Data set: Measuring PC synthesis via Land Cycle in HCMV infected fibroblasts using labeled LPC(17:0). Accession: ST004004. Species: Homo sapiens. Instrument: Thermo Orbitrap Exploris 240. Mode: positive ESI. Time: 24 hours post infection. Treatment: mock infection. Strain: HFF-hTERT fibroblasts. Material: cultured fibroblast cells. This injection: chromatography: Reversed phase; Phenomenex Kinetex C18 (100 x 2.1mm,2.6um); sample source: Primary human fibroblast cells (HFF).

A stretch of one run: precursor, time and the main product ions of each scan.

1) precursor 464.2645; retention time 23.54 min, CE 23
51.023:703 86.003:999 254.002:741 438.956:787

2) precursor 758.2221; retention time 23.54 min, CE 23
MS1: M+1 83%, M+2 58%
80.948:48 149.045:79 167.055:77 221.084:145 225.043:83 239.095:128 281.051:270 295.103:46 299.062:999 313.114:43 341.018:78 355.070:372 359.029:330 361.353:41 415.037:338 429.088:508 503.107:561 758.223:79

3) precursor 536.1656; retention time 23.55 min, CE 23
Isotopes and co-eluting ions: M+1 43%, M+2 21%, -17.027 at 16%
65.900:261 72.943:205 74.029:278 160.849:207 204.021:215 281.048:255 299.061:999 347.073:219 409.711:219 415.037:627 454.426:247 474.908:221

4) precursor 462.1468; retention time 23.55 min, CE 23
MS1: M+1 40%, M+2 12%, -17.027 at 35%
55.246:861 64.238:907 87.982:998 107.704:773 108.216:877 120.250:999 332.188:946 393.345:930

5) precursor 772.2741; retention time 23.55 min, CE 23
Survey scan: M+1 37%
80.948:999 107.967:607 109.087:700 139.967:732 220.165:548 229.986:585 230.001:645 366.347:654

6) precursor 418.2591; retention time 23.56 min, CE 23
57.055:859 79.013:799 83.961:999 106.939:978 185.061:777 381.155:880

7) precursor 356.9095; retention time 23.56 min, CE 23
84.924:330 150.986:335 156.126:326 241.991:322 243.295:375 287.007:999 318.365:344 338.942:349

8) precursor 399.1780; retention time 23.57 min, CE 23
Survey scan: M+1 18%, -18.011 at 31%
53.921:22 96.975:25 216.235:24 243.758:25 276.897:22 278.763:25 399.178:999

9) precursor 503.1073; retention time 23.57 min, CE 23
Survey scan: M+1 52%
71.900:256 100.109:211 149.045:338 199.793:221 232.799:216 281.052:371 299.061:999 353.982:203 359.030:200 415.036:958 430.201:224 478.580:228

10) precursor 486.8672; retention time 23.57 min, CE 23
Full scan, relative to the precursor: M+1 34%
73.071:887 123.162:879 176.007:897 189.102:952 252.000:992 344.716:999 469.334:907

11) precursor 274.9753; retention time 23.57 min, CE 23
232.928:999 258.851:738

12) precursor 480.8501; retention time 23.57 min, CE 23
54.146:802 63.615:775 72.645:909 95.439:785 115.231:774 117.065:894 155.993:862 192.435:823 201.402:999 207.578:791

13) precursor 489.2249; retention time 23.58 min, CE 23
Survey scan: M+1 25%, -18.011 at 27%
66.908:89 120.896:76 132.891:97 155.035:79 257.967:84 269.038:77 317.733:88 413.083:95 432.651:99 489.225:999

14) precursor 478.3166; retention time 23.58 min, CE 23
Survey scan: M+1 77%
98.073:862 102.904:807 103.042:759 266.890:863 341.653:999

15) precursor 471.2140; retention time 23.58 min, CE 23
59.982:381 63.931:425 91.871:405 95.874:403 106.063:466 200.904:383 314.935:402 397.430:477 410.322:441 471.214:999

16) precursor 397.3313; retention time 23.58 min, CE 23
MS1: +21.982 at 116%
60.994:171 63.957:145 74.011:170 82.867:178 117.026:153 117.874:167 127.112:208 167.932:177 202.066:311 298.777:183 308.094:171 336.279:154 397.331:999

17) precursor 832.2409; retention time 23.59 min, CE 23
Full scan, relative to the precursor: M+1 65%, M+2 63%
122.932:66 149.045:76 188.149:63 221.085:114 239.095:190 281.051:184 299.061:325 341.020:79 355.070:999 359.029:99 415.038:158 429.089:193 503.109:86 747.259:66 781.177:83

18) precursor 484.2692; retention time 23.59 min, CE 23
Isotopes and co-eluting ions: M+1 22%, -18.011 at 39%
56.005:342 80.050:357 93.121:370 110.071:397 197.024:346 484.276:999

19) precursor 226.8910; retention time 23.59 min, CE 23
66.087:892 83.958:915 133.144:890 134.075:836 160.859:999 183.008:931

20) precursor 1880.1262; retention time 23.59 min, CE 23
177.488:667 178.223:759 191.455:691 279.204:864 295.583:804 332.750:773 626.158:732 765.679:769 1510.974:991 1526.539:854 1768.992:999

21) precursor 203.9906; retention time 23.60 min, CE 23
87.947:155 88.979:148 203.991:999

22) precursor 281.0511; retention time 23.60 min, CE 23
71.944:394 84.906:337 88.978:323 97.066:412 111.860:382 124.138:376 202.065:588 277.023:351 281.051:999

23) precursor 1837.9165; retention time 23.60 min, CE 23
153.481:826 251.981:999 272.505:845 382.158:938 426.443:840 893.893:919 1242.900:967 1292.250:985 1320.254:965

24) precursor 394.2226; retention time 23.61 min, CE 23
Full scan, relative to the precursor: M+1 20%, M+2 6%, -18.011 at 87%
55.445:861 61.692:844 81.576:830 89.278:911 104.002:999 106.743:801 108.030:906 342.590:858

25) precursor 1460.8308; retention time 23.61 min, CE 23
250.918:825 268.069:802 355.181:800 564.508:846 644.600:825 849.088:684 956.934:760 1126.995:999

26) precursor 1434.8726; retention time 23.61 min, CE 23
259.862:640 299.831:664 343.326:591 368.157:999 464.957:685 864.031:699 1427.429:880

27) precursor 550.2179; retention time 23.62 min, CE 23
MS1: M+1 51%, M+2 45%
86.099:799 175.121:891 207.862:835 224.166:999 334.010:930 375.433:933 509.889:910 535.813:984

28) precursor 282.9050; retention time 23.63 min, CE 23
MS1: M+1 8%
53.032:587 60.048:658 191.810:696 202.066:999

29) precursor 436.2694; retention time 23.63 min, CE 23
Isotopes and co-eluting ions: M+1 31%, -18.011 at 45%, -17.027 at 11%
126.909:983 133.835:999 321.063:923 331.285:960 347.803:865

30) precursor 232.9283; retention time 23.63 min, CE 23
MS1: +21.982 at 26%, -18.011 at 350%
172.099:934 190.108:976 196.907:967 214.917:999

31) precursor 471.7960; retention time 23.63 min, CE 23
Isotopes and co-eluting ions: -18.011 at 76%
139.825:959 171.209:905 198.837:816 223.166:896 255.308:815 297.003:898 415.808:999

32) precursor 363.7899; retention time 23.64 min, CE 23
108.915:906 109.068:836 201.245:857 222.960:999

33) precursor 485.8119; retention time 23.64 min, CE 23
81.049:776 85.995:806 197.989:748 324.187:821 363.790:785 455.894:813 471.796:999

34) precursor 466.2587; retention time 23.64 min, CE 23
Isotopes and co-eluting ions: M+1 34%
172.794:954 196.931:999 221.954:948 226.077:895

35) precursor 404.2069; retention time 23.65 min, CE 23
68.904:814 70.033:999 143.873:908 183.814:853

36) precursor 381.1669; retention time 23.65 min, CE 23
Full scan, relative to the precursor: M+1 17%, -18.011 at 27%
61.075:69 78.935:67 143.021:75 152.180:69 218.061:86 293.165:74 338.261:72 353.734:73 381.168:999

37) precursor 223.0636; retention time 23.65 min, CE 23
74.030:173 137.831:166 190.003:167 223.064:999

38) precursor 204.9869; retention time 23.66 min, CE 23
88.978:215 143.010:153 204.987:999

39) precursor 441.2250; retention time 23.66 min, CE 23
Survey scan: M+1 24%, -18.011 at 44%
192.092:45 441.225:999

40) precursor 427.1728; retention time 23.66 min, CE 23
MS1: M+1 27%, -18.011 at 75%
61.033:199 106.024:195 223.756:190 427.173:999

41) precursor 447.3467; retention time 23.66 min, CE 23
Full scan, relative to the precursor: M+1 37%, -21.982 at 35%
56.929:985 152.088:862 156.176:999 228.280:923 361.027:914 392.340:877

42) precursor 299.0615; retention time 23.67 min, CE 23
90.042:837 112.056:953 142.819:900 226.032:918 285.326:912 299.062:999

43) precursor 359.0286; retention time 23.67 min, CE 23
59.032:934 121.161:999 153.904:953 154.078:983 154.867:939 160.843:987

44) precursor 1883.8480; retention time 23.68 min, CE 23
151.654:788 178.262:832 216.602:825 284.092:903 330.964:831 352.003:877 383.943:845 389.720:835 408.519:777 424.264:933 461.260:967 842.158:839 1199.675:999 1274.655:962 1355.282:971 1486.808:830 1800.998:868

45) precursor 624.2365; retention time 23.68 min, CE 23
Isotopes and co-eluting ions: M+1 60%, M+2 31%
267.800:739 276.207:971 295.105:999 549.952:821 553.388:797

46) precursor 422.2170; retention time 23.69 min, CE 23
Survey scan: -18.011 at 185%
100.984:801 102.117:999 149.887:742 165.991:700 280.225:863 403.188:863

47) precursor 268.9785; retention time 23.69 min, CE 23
61.384:774 70.706:738 77.838:976 102.003:999 102.573:789 106.587:803 121.758:830

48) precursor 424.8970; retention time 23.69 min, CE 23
64.022:800 67.976:776 74.939:799 154.122:999 273.301:852 343.083:984 387.185:932

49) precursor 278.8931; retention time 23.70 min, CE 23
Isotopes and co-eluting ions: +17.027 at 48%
53.963:986 68.093:999 86.885:946

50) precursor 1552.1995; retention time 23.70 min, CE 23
174.787:991 245.689:910 249.836:872 352.821:913 353.883:892 485.130:885 494.098:941 613.713:813 1029.510:999

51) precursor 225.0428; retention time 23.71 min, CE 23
88.029:396 91.916:360 121.035:354 166.988:375 217.961:380 225.043:999

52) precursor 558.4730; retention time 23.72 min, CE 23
65.938:960 91.062:997 269.787:968 281.222:999

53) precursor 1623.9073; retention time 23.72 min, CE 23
166.637:808 250.977:858 299.281:821 424.767:842 459.948:796 492.012:760 754.846:915 970.679:999

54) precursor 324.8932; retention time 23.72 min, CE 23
98.098:509 108.124:529 256.906:999 307.002:508 315.752:519

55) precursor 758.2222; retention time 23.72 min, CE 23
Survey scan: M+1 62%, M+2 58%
148.186:54 149.045:67 167.055:63 175.122:53 193.040:51 221.085:121 225.043:124 239.095:283 281.051:413 295.105:57 299.062:999 341.019:119 355.070:442 359.028:417 415.037:499 429.090:651 503.107:529 758.219:103

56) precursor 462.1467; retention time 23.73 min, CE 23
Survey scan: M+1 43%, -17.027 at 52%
52.368:944 68.805:788 81.306:811 89.684:841 103.279:909 124.580:900 131.138:779 143.301:975 171.978:865 178.711:911 214.566:785 315.472:846 368.595:999

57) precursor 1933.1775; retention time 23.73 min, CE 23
150.570:852 155.973:782 163.310:797 176.202:941 325.414:924 453.056:821 460.482:919 663.944:952 855.701:999 927.153:862

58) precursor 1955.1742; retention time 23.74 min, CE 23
167.956:686 318.291:960 852.756:999 905.998:833 1254.652:874

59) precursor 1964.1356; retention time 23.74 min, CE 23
150.346:701 151.394:706 164.908:720 181.623:854 205.120:741 257.797:822 298.333:858 301.843:787 535.767:759 714.834:926 1101.047:911 1311.695:999

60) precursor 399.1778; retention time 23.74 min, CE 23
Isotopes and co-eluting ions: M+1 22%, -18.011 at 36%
74.880:23 103.951:22 218.052:25 399.178:999

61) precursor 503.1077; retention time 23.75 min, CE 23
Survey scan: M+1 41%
71.988:244 79.926:222 149.044:278 281.051:613 299.062:999 316.127:247 359.031:321 386.080:250 415.038:783

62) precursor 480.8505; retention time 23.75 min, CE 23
66.014:670 71.976:707 125.159:697 171.158:787 185.854:669 282.905:999 288.253:679 312.337:686 390.791:704 452.079:727 473.941:727

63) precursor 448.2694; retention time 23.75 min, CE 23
82.008:615 105.848:628 147.896:567 192.248:679 202.066:999 265.815:640 375.793:632

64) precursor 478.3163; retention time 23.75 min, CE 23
54.115:900 54.301:739 55.410:874 56.236:999 72.077:801 124.711:823 140.235:743 168.775:800 170.433:763

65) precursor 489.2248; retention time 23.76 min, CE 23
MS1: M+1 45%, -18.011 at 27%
53.010:72 54.968:79 92.034:87 116.959:72 195.977:81 230.101:69 313.879:72 489.224:999

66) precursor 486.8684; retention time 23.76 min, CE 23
56.025:915 133.030:967 150.966:938 204.916:999 386.217:933 413.915:942

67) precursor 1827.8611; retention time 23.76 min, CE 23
202.090:999 268.567:582 289.837:632 302.600:588 413.111:799 423.907:640 576.511:585

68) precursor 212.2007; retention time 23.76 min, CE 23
73.664:196 107.237:169 111.637:186 117.261:195 164.577:183 168.499:230 212.201:999

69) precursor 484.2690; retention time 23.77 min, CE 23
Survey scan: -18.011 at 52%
85.984:874 116.108:999 399.045:886

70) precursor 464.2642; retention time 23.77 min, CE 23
50.455:611 68.009:552 69.458:479 73.400:552 78.710:551 82.705:501 127.618:600 198.675:634 202.065:999 214.686:586

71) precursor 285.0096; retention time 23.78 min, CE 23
68.063:942 71.019:882 101.929:999

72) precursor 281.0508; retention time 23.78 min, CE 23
92.015:448 103.901:422 141.132:502 147.865:412 220.235:512 281.051:999

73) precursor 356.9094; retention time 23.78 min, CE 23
148.836:503 156.851:558 196.110:577 287.007:999

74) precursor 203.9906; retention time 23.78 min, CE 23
51.978:132 88.095:153 186.192:134 203.990:999
